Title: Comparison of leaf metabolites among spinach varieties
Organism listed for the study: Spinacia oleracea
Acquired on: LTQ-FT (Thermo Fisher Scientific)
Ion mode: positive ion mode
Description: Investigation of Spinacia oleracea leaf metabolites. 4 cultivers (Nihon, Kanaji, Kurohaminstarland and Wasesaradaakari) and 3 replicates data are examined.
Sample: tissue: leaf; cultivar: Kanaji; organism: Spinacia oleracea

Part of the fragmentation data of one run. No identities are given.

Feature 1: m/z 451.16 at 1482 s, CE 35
**TOP (>50%)** 191.14,208.98,432.79
**HIGH (15-50%)** 133.19,137.41,289.17,359.30,363.09,436.83,439.63,442.12
**MID (4-15%)** 136.37,195.38,229.31,239.08,245.42,320.20,374.88,381.52,391.16,400.50,402.27,416.39,419.54,434.70,436.02,438.76,443.90

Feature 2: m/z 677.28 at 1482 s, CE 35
**TOP (>50%)** 522.25,645.09,659.21
**HIGH (15-50%)** 464.28,520.19
**MID (4-15%)** 304.42,307.41,325.07,343.40,428.86,436.96,490.21,492.15,508.18,530.17,582.96,599.08,611.11,617.34,625.26,631.19,633.08,641.30,643.54,648.55,652.42,654.28,660.18

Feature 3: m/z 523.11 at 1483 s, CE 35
**TOP (>50%)** 347.10

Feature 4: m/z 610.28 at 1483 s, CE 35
**TOP (>50%)** 398.23,448.27,449.23
**HIGH (15-50%)** 397.18,578.24
**MID (4-15%)** 195.22,196.21,236.14,237.23,365.20,366.25,368.26,369.28,436.21,437.19,577.20,592.17,593.24
**LOW (<4%)** 174.24,175.25,224.20,225.42,413.15,414.23,435.18

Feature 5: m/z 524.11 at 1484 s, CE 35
**TOP (>50%)** 348.13
**HIGH (15-50%)** 347.15

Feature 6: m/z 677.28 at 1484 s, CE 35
**TOP (>50%)** 522.13,645.21,659.06
**HIGH (15-50%)** 464.17,489.06,501.16,507.82,512.28,520.31,560.30,577.35,602.64,617.24,641.21,648.25,651.52,654.32,655.25,656.55,659.69,661.02
**MID (4-15%)** 490.37,497.62,530.08,534.81,588.79,612.92,627.16

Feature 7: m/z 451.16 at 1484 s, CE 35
**TOP (>50%)** 209.00
**HIGH (15-50%)** 133.29,191.01,370.18,407.22,428.79,429.84,433.35,435.03,438.78
**MID (4-15%)** 131.22,136.10,149.17,159.04,207.39,225.27,229.23,241.12,255.24,318.04,333.20,362.66,368.78,371.24,383.70,409.39,432.51,442.50

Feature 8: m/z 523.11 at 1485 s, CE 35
**TOP (>50%)** 347.06

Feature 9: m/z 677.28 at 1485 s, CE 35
**TOP (>50%)** 522.22,659.16
**HIGH (15-50%)** 520.25,627.24,630.89,645.19,665.50
**MID (4-15%)** 344.12,373.34,383.11,416.13,439.24,464.30,490.24,501.23,505.25,508.03,512.13,514.05,558.79,566.24,587.27,624.33,631.96,640.05,643.35,649.32,659.97

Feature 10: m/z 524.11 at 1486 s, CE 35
**TOP (>50%)** 347.15,348.11

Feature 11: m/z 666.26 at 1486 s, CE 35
**TOP (>50%)** 455.16,649.25
**HIGH (15-50%)** 225.19,472.65,648.32
**MID (4-15%)** 207.56,235.09,279.26,315.19,406.88,424.75,436.87,473.68,486.10,504.30,537.27,631.07,650.61
**LOW (<4%)** 193.40,265.03,267.07,366.26,494.85,580.41,588.16,591.49,604.32,639.51

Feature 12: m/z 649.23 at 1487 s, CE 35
**TOP (>50%)** 261.27,437.09,455.10,568.52,631.18
**HIGH (15-50%)** 191.18,235.39,249.23,275.61,291.34,346.97,381.55,472.86,502.11,538.76,559.30,592.24,605.24,607.83
**MID (4-15%)** 209.32,266.96,306.92,348.53,484.14,494.63,573.42,613.25,617.11

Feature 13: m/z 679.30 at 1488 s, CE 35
**TOP (>50%)** 647.14
**HIGH (15-50%)** 464.19,522.10
**MID (4-15%)** 401.17,490.12,508.00,611.15,629.20,643.11,661.13
**LOW (<4%)** 337.25,514.20,603.24,619.08

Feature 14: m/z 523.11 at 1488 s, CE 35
**TOP (>50%)** 347.12

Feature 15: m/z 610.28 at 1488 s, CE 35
**TOP (>50%)** 398.22,448.17,449.16
**HIGH (15-50%)** 397.25,578.20
**MID (4-15%)** 195.15,196.19,236.26,365.21,366.22,368.31,369.26,436.20,437.19,577.16,592.30
**LOW (<4%)** 224.17,237.16,337.22,349.28,367.30,381.28,435.26,593.29

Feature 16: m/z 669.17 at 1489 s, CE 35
**TOP (>50%)** 361.19
**HIGH (15-50%)** 537.05
**LOW (<4%)** 328.22,346.12

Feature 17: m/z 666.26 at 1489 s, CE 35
**TOP (>50%)** 455.09,648.31,649.15
**HIGH (15-50%)** 225.11,261.41,437.08,472.16,473.03,504.12,579.53,597.32,630.79,644.51,650.06
**MID (4-15%)** 201.32,207.30,251.58,265.19,314.95,381.29,403.24,459.20,468.36,482.96,502.85,594.64,633.26,646.08

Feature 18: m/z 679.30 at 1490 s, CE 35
**TOP (>50%)** 647.27
**HIGH (15-50%)** 464.28,522.13
**MID (4-15%)** 401.12,490.05,508.00,611.18,629.13,643.26
**LOW (<4%)** 337.21,587.29,603.15,619.16

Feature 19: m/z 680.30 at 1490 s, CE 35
**TOP (>50%)** 648.12
**HIGH (15-50%)** 523.14
**MID (4-15%)** 464.16,465.22,490.12,491.21,509.09,522.27,604.19,612.22,630.16,644.10
**LOW (<4%)** 401.15,402.09,588.13,620.21,662.18

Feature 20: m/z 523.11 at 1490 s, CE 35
**TOP (>50%)** 347.10

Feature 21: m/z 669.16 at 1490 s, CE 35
**TOP (>50%)** 361.11
**HIGH (15-50%)** 537.10
**LOW (<4%)** 328.22,331.09,346.20

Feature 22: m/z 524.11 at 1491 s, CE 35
**TOP (>50%)** 348.13
**HIGH (15-50%)** 347.18

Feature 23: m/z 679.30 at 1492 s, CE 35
**TOP (>50%)** 647.17
**HIGH (15-50%)** 464.15,490.17,522.09
**MID (4-15%)** 401.10,508.16,611.11,629.13,643.16
**LOW (<4%)** 315.23,337.28,587.22,603.09,619.18,661.18

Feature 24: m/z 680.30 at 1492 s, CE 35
**TOP (>50%)** 648.10
**HIGH (15-50%)** 523.20
**MID (4-15%)** 464.22,465.20,490.26,491.15,509.04,522.23,604.19,612.29,630.17,644.13
**LOW (<4%)** 401.22,402.07,508.33,620.01,662.10

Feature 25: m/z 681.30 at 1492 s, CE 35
**TOP (>50%)** 649.09
**HIGH (15-50%)** 524.17
**MID (4-15%)** 465.24,466.20,491.06,492.18,510.05,523.14,605.20,613.19,631.19,645.21,663.24
**LOW (<4%)** 403.25,464.12,490.16,522.17,621.21,630.58

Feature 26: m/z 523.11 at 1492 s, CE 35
**TOP (>50%)** 347.08

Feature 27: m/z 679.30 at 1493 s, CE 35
**TOP (>50%)** 647.19
**HIGH (15-50%)** 464.25,490.14,522.10,629.21
**MID (4-15%)** 401.23,508.05,603.16,611.17,643.10
**LOW (<4%)** 315.22,337.23,661.09

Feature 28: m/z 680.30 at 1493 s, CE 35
**TOP (>50%)** 648.10
**HIGH (15-50%)** 523.13
**MID (4-15%)** 464.29,465.29,491.18,509.02,522.15,612.26,630.17,644.16
**LOW (<4%)** 401.15,402.16,490.07,508.18,604.25,620.17,662.15

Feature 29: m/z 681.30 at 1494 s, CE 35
**TOP (>50%)** 649.15
**HIGH (15-50%)** 524.24,631.10
**MID (4-15%)** 465.23,466.27,491.15,492.13,510.18,523.25,613.11,645.17,648.52
**LOW (<4%)** 403.22,464.16,490.08,509.29,522.04,589.29,605.29,621.22,647.18,663.11

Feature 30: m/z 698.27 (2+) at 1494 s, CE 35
**TOP (>50%)** 679.08
**HIGH (15-50%)** 647.28,682.24,717.15
**MID (4-15%)** 522.19,625.25,657.25,685.21
**LOW (<4%)** 464.27,472.15,504.08,508.00,560.19,629.23,643.13,666.30
